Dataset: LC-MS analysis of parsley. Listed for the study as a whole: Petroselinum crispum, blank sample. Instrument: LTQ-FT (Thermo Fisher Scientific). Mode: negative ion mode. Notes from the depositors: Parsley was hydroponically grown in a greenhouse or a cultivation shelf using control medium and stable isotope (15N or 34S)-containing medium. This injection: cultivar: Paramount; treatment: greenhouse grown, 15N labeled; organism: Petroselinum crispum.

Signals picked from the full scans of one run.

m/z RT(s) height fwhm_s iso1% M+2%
905.4395 3006 2.0e4 17 54 -
1301.2979 3006 1.9e4 27 - -
767.4101 3009 5.0e4 15 35 -
563.1412 3009 4.4e4 52 - -
689.1723 3011 3.4e4 19 39 -
639.2302 3011 2.1e4 12 23 -
453.1044 3011 2.0e4 19 - -
593.2821 3013 3.3e4 14 32 -
1127.3830 3013 3.2e4 17 59 20
1005.4763 3013 3.1e4 12 44 -
607.3342 3013 2.8e4 23 40 -
591.1724 3013 2.5e4 17 - -
941.4609 3015 2.0e4 12 36 -
1095.3569 3015 1.9e4 15 45 -
689.3027 3015 1.7e4 15 36 -
563.3440 3015 1.6e4 21 30 -
915.4448 3017 7.5e4 12 43 10
445.2084 3017 3.9e4 17 20 15
1203.3625 3017 2.5e4 10 67 -
526.2043 3017 1.8e4 10 - -
489.1044 3017 1.7e4 28 - -
667.3185 3019 8.3e4 23 35 -
519.3181 3019 3.5e4 21 25 -
1103.2163 3019 2.5e4 10 - -
1117.3624 3019 2.3e4 15 49 -
1117.5445 3019 2.1e4 12 71 -
903.3512 3019 1.7e4 15 - -
489.1983 3021 8.7e4 19 26 4
443.1928 3021 5.7e4 23 24 -
565.3235 3021 4.4e4 19 31 -
1093.3415 3021 2.9e4 21 57 -
1179.3425 3021 1.9e4 14 77 44
911.4135 3021 1.6e4 21 - -
653.1724 3023 4.5e4 13 29 -
607.1669 3023 4.1e4 15 32 -
1343.3177 3023 2.5e4 10 72 -
999.2988 3025 3.6e4 11 56 -
581.5763 3025 2.4e4 16 - -
649.9957 3025 2.2e4 13 - -
526.1904 3025 2.2e4 29 - -
613.8843 3025 1.7e4 22 - -
480.4340 3025 1.6e4 24 - -
690.6180 3025 1.6e4 29 - -
965.3307 3027 9.4e4 13 46 -
961.2989 3027 6.2e4 11 49 -
633.1829 3027 5.1e4 18 36 -
1125.2730 3027 4.9e4 11 44 -
703.2822 3027 3.9e4 13 - -
1229.4152 3027 1.8e4 16 - -
951.1940 3027 1.7e4 19 72 -
613.2507 3027 1.6e4 16 - -
753.3912 3030 3.7e4 31 36 -
1069.2469 3030 2.1e4 14 55 -
1199.2655 3030 2.1e4 27 - -
1211.2501 3030 1.7e4 23 - -
1009.3210 3032 3.7e4 14 63 -
650.0260 3032 2.9e4 21 - -
1097.4081 3032 2.5e4 16 53 -
492.2172 3032 2.3e4 44 - -
481.1720 3034 5.1e4 17 34 -
1071.3203 3034 4.9e4 17 55 13
999.2798 3034 3.1e4 14 57 -
565.2145 3034 2.9e4 19 - -
811.4365 3034 2.7e4 14 - -
1035.1435 3034 2.3e4 21 - -
991.2167 3034 1.6e4 21 - -
1210.2465 3034 1.6e4 19 120 -
939.3138 3037 7.8e4 14 50 22
563.1049 3037 7.6e4 23 30 -
1403.2809 3037 6.5e4 16 112 -
421.2085 3037 5.4e4 14 18 -
1144.2272 3037 4.9e4 16 107 -
269.0430 3037 3.8e4 21 - -
526.1985 3037 3.6e4 17 - -
613.8955 3037 2.7e4 19 - -
373.1872 3037 2.6e4 21 - -
842.1730 3037 2.5e4 21 74 -
1035.2518 3037 2.5e4 14 53 -
552.5077 3037 2.3e4 19 - -
480.4422 3037 2.1e4 34 - -
1083.3205 3037 2.1e4 14 - -
1073.1615 3037 1.7e4 19 81 -
442.0052 3037 1.7e4 16 - -
1081.2466 3037 1.6e4 30 50 -
1197.2594 3039 9.4e4 25 58 -
1360.2812 3039 5.5e4 14 115 -
699.1780 3039 4.6e4 23 28 -
859.2159 3039 3.2e4 27 41 -
1418.7893 3039 2.8e4 14 107 -
613.9151 3039 2.7e4 25 - -
690.6477 3039 2.2e4 30 - -
885.1726 3039 2.1e4 16 92 -
1051.2001 3039 1.9e4 21 60 -
207.0477 3039 1.8e4 14 - -
1207.2792 3039 1.8e4 25 69 -
850.0237 3039 1.6e4 30 - -
1199.4771 3039 1.6e4 25 49 -
1105.0278 3039 1.6e4 27 - -
311.0565 3042 9.0e4 23 18 -
975.3153 3042 5.2e4 16 43 -
581.5967 3042 3.6e4 16 - -
650.0130 3042 3.2e4 25 - -
697.1625 3042 3.0e4 25 48 -
613.9068 3042 2.8e4 32 - -
480.4531 3042 2.2e4 28 - -
1036.1481 3042 2.2e4 21 - -
739.1886 3042 2.1e4 19 40 -
1105.0044 3042 1.8e4 27 - -
1093.2467 3044 4.9e4 16 49 19
953.3301 3044 3.8e4 11 39 -
617.1518 3044 2.3e4 23 - -
526.2219 3044 2.1e4 16 - -
581.6131 3044 2.1e4 16 - -
736.6928 3044 1.9e4 50 - -
480.4637 3044 1.7e4 16 - -
531.1515 3046 3.3e4 20 31 -
481.2297 3046 2.7e4 13 - -
736.6786 3046 2.3e4 27 - -
963.3154 3046 2.3e4 28 64 -
435.2239 3046 1.9e4 13 - -
413.2185 3046 1.9e4 18 - -
719.1830 3046 1.7e4 28 - -
611.2562 3048 7.4e4 15 29 -
1019.2687 3048 3.2e4 15 57 -
975.2424 3048 2.5e4 17 65 -
1033.2831 3048 2.4e4 15 65 -
957.2312 3051 2.0e4 17 54 -
973.2261 3051 1.8e4 21 60 -
515.1774 3052 7.4e4 15 25 -
705.2038 3052 3.4e4 17 39 -
1097.3723 3055 4.6e4 12 59 22
661.2714 3055 2.0e4 19 32 -
1001.4449 3055 1.8e4 12 52 -
597.1829 3057 3.8e4 32 28 -
761.2300 3057 3.3e4 15 44 -
413.1457 3057 2.4e4 15 20 -
509.2034 3057 1.9e4 13 27 -
1019.3411 3061 3.7e4 35 56 -
489.1982 3063 8.2e4 20 23 -
443.1927 3063 5.3e4 22 25 -
995.3416 3063 1.7e4 11 - -
1003.4612 3065 2.3e4 13 52 -
423.2240 3065 1.7e4 22 - -
991.3102 3068 4.3e4 18 46 27
913.4303 3068 2.0e4 22 38 -
965.2938 3068 1.6e4 18 41 -
1253.2848 3070 3.1e4 13 61 21
569.1880 3070 3.0e4 13 27 -
1313.2692 3070 2.2e4 20 75 32
587.1412 3070 2.1e4 25 25 -
1071.3006 3070 1.7e4 13 72 -
1283.2944 3072 6.4e4 15 75 26
931.2520 3072 4.1e4 18 41 17
284.0329 3072 3.8e4 18 - -
953.3301 3072 2.3e4 13 48 -
481.2296 3074 5.4e4 15 27 -
983.3420 3074 4.6e4 13 56 18
1225.2890 3074 3.2e4 15 67 -
1121.2768 3074 2.9e4 20 - -
883.2306 3074 2.6e4 25 47 -
729.1882 3074 2.0e4 20 47 -
650.0304 3074 1.8e4 27 - -
435.2241 3076 4.4e4 15 23 -
633.1829 3076 4.2e4 18 38 -
1183.3733 3076 3.9e4 15 53 26
889.2259 3076 2.8e4 37 37 -
727.1723 3076 2.5e4 20 30 -
1197.3619 3076 1.9e4 15 62 31
1228.2719 3076 1.8e4 37 - -
621.1824 3076 1.6e4 13 - -
1227.3720 3078 6.5e4 13 61 21
678.2585 3078 3.4e4 15 - -
761.2297 3078 3.3e4 13 32 -
650.0184 3078 2.1e4 37 - -
605.3184 3078 1.8e4 22 - -
695.2500 3078 1.6e4 18 32 -
695.3494 3081 2.5e4 27 32 -
651.3233 3083 5.3e4 14 31 -
679.3547 3083 3.5e4 40 - -
773.2064 3083 2.2e4 16 37 -
613.2506 3085 8.7e4 13 25 5
817.1963 3085 7.3e4 16 36 15
551.3444 3085 2.1e4 14 32 -
511.1463 3088 4.5e4 20 24 -
937.3140 3088 1.7e4 62 64 -
533.2245 3090 5.9e4 20 24 -
1227.2679 3090 2.8e4 37 - -
1125.3296 3090 2.1e4 18 49 -
469.1899 3092 2.6e4 17 26 -
1021.2627 3092 2.3e4 24 56 22
423.2240 3094 6.3e4 15 18 -
547.1462 3094 5.8e4 17 - -
469.2295 3094 4.0e4 15 23 -
971.3413 3094 3.5e4 15 45 17
651.1557 3094 2.1e4 17 - -
1139.3099 3096 6.9e4 15 51 18
593.1517 3096 4.4e4 15 31 -
767.3706 3096 4.2e4 45 38 -
647.2924 3096 2.6e4 17 34 -
733.1980 3098 2.2e4 15 44 -
777.1877 3100 8.7e4 15 37 8
579.3027 3100 2.9e4 13 28 -
1019.3402 3100 2.6e4 27 56 16
633.1828 3103 3.7e4 18 - -
1121.2767 3103 3.3e4 20 53 -
969.2315 3103 3.0e4 20 46 15
769.1622 3103 1.9e4 14 44 -
993.2889 3105 2.9e4 36 - -
849.2464 3105 2.4e4 18 44 -
593.2087 3105 2.1e4 18 36 -
809.3178 3107 1.8e4 12 39 -
397.1507 3110 6.9e4 16 19 -
883.2296 3110 6.4e4 18 37 14
1003.4605 3110 2.7e4 12 48 -
811.2087 3110 2.7e4 16 48 -
763.2451 3110 1.8e4 16 44 -
959.2463 3110 1.6e4 16 54 -
689.3023 3112 6.2e4 16 33 -
797.2297 3112 4.7e4 21 - -
989.2572 3112 3.5e4 18 41 -
839.3918 3112 2.9e4 50 45 9
1091.2888 3112 2.1e4 18 58 -
883.2875 3112 1.8e4 16 50 21
575.2715 3114 2.7e4 21 28 -
413.1457 3117 3.2e4 16 19 -
765.1881 3117 1.7e4 16 31 -
889.3709 3119 3.9e4 12 55 -
995.3400 3121 8.5e4 14 51 13
697.2652 3124 1.7e4 24 46 -
647.1984 3128 3.0e4 17 32 -
581.5994 3128 2.0e4 24 - -
1097.3720 3131 5.5e4 26 60 -
577.2872 3131 2.4e4 21 18 -
650.0174 3131 2.3e4 25 - -
613.9070 3131 2.0e4 25 - -
1101.2728 3131 1.9e4 14 58 -
941.4601 3133 8.5e4 14 54 13
1099.3885 3133 4.3e4 12 60 14
751.2115 3133 3.4e4 18 45 15
813.3762 3133 3.1e4 14 31 -
581.5823 3133 2.6e4 12 - -
650.0017 3133 2.4e4 12 - -
526.1953 3133 2.4e4 14 - -
1255.3007 3133 2.1e4 16 55 56
605.1373 3133 2.0e4 20 19 -
613.8910 3133 2.0e4 21 - -
736.6672 3133 1.8e4 18 - -
1053.3834 3133 1.7e4 14 45 -
483.2008 3133 1.6e4 28 30 50
1139.3839 3136 6.3e4 14 59 -
587.1412 3136 6.3e4 18 25 -
1297.3111 3136 6.0e4 16 62 25
1153.2696 3136 5.2e4 14 55 20
1355.3529 3136 4.8e4 14 70 33
933.4707 3136 2.6e4 14 47 -
635.2561 3136 2.6e4 16 32 -
661.1776 3136 2.5e4 16 36 -
526.2045 3136 2.3e4 11 - -
717.2033 3136 2.0e4 16 43 -
690.6424 3136 1.9e4 28 - -
709.1773 3138 2.2e4 16 36 -
739.2451 3138 1.8e4 18 - -
690.6247 3138 1.7e4 11 - -
480.4368 3138 1.7e4 16 - -
1239.2692 3138 1.6e4 16 65 -
577.2145 3140 6.9e4 15 29 -
1115.3827 3140 2.7e4 11 55 -
917.4598 3140 2.5e4 13 46 -
581.5934 3140 2.4e4 18 - -
526.2081 3140 1.9e4 28 - -
1173.4255 3142 5.0e4 13 60 19
533.2244 3142 4.7e4 15 23 -
971.3401 3142 2.2e4 13 47 -
480.4510 3142 1.6e4 30 - -
797.2296 3144 8.5e4 20 38 9
907.2877 3144 6.2e4 15 43 13
1043.2308 3144 4.3e4 18 48 20
669.1461 3144 2.6e4 15 30 -
1073.3734 3144 2.6e4 15 53 22
632.1570 3144 1.7e4 15 68 -
610.1620 3147 2.5e4 18 80 -
1265.3217 3147 1.6e4 18 61 40
471.1877 3149 2.4e4 16 26 -
353.1608 3151 2.2e4 9 - -
1241.2851 3151 2.2e4 18 64 37
517.1931 3151 1.9e4 13 29 -
789.2824 3153 1.9e4 16 38 67
1413.3952 3153 1.6e4 14 77 -
1387.3431 3156 3.8e4 14 66 32
1141.3988 3156 3.6e4 14 55 28
1343.3169 3156 2.3e4 16 71 31
313.0722 3156 1.9e4 19 22 -
941.2717 3158 6.2e4 23 55 16
845.3814 3158 5.5e4 14 42 11
1091.3254 3158 4.2e4 14 47 17
849.2464 3158 1.9e4 16 45 -
579.2302 3158 1.9e4 19 25 -
835.2662 3158 1.8e4 16 37 -
353.1609 3160 7.5e4 17 17 -
795.3079 3160 3.2e4 14 44 -
397.1508 3160 2.0e4 23 16 -
1207.2784 3163 7.1e4 22 63 25
559.1462 3163 4.7e4 19 64 -
819.2139 3163 4.2e4 22 45 12
603.1357 3163 4.0e4 19 55 -
581.1413 3163 3.9e4 22 51 -
1047.2993 3163 1.9e4 19 59 -
529.2380 3165 3.4e4 15 27 -
663.1565 3168 7.8e4 15 30 7
709.1619 3168 3.4e4 15 29 -
713.3024 3168 2.0e4 15 35 -
969.2309 3168 2.0e4 24 47 16
699.2502 3170 3.9e4 14 32 -
681.1673 3170 1.9e4 12 35 -
781.1979 3173 4.3e4 17 37 11
791.2036 3175 8.3e4 15 32 9
687.2865 3175 4.2e4 14 35 7
577.2871 3175 3.0e4 24 30 -
747.2138 3175 1.8e4 17 45 -
639.1357 3180 8.3e4 17 24 8
553.2145 3180 2.7e4 17 26 -
567.1723 3180 2.2e4 17 23 -
509.2245 3180 2.1e4 17 21 -
779.2036 3184 4.7e4 17 39 -
607.1667 3184 1.7e4 19 26 -
471.1299 3187 4.8e4 20 25 -
685.3803 3187 2.6e4 29 42 7
721.1619 3187 2.4e4 22 38 -
575.1411 3189 1.6e4 20 40 -
635.1617 3192 9.0e4 17 29 6
737.2295 3192 2.5e4 39 33 -
661.2710 3192 1.9e4 20 27 -
603.2662 3192 1.7e4 15 29 -
423.2239 3197 3.1e4 15 18 -
469.2295 3197 2.0e4 15 22 -
749.2295 3197 2.0e4 15 36 -
781.2188 3199 4.5e4 17 35 11
1085.3139 3202 2.2e4 24 50 22
381.1194 3204 2.9e4 17 21 -
863.3342 3204 2.1e4 37 49 14
941.2718 3204 1.9e4 22 45 44
653.3386 3206 3.5e4 27 31 11
873.3392 3206 2.2e4 12 44 -
635.2292 3206 2.0e4 34 37 -
449.2759 3211 6.3e4 17 24 -
719.2189 3211 2.3e4 15 40 20
775.3023 3216 4.3e4 15 37 6
849.2463 3216 2.9e4 17 39 14
883.2293 3219 7.6e4 22 42 11
1027.2716 3219 5.2e4 22 49 15
527.2503 3221 1.6e4 15 33 -
1267.3003 3226 3.8e4 12 71 27
771.3804 3229 2.9e4 22 44 -
1283.2952 3229 1.6e4 17 66 24
825.1879 3231 2.2e4 17 33 -
1057.3777 3233 2.0e4 12 56 17
685.3803 3241 4.2e4 17 30 6
573.2557 3241 3.1e4 17 26 -
623.1981 3243 8.6e4 20 29 7
631.1670 3243 3.9e4 29 34 -
537.1617 3246 6.2e4 15 24 -
471.1299 3246 5.2e4 31 24 -
481.2293 3246 2.9e4 15 25 -
775.3024 3246 1.8e4 17 - -
1117.5432 3248 3.2e4 12 56 22
921.3190 3248 2.0e4 29 51 20
863.3342 3250 5.5e4 15 39 9
803.2033 3250 4.1e4 19 39 -
995.4128 3250 1.7e4 31 48 13
795.1774 3255 5.5e4 17 41 9
573.1255 3255 4.6e4 22 29 -
621.2500 3255 3.7e4 17 35 7
529.1356 3255 3.3e4 19 26 -
721.1772 3255 3.2e4 22 48 10
739.3393 3255 3.0e4 25 - -
877.2767 3255 2.9e4 17 41 13
637.2718 3255 2.5e4 17 31 -
635.1619 3258 2.6e4 52 - -
751.1878 3258 2.3e4 17 35 -
547.1463 3258 1.6e4 20 27 -
829.3490 3260 2.5e4 18 47 -
1087.5335 3260 1.7e4 15 72 21
733.2349 3262 2.1e4 15 35 11
587.1410 3262 2.0e4 35 27 -
593.1696 3265 2.4e4 18 57 -
919.3033 3268 1.8e4 13 42 -
1231.3364 3268 1.7e4 18 65 -
705.1673 3268 1.6e4 15 38 -
633.1826 3270 8.6e4 15 31 6
593.1303 3270 6.5e4 15 28 6
535.2399 3270 6.4e4 15 23 -
403.1977 3270 3.3e4 15 18 -
679.1880 3270 1.9e4 15 28 -
761.1940 3270 1.7e4 20 42 -
993.3608 3273 2.6e4 15 50 13
997.3346 3273 1.9e4 72 55 19
951.3280 3275 5.3e4 27 52 16
625.2140 3275 3.7e4 19 29 -
651.3230 3278 4.4e4 15 33 6
771.3804 3278 3.6e4 19 38 8
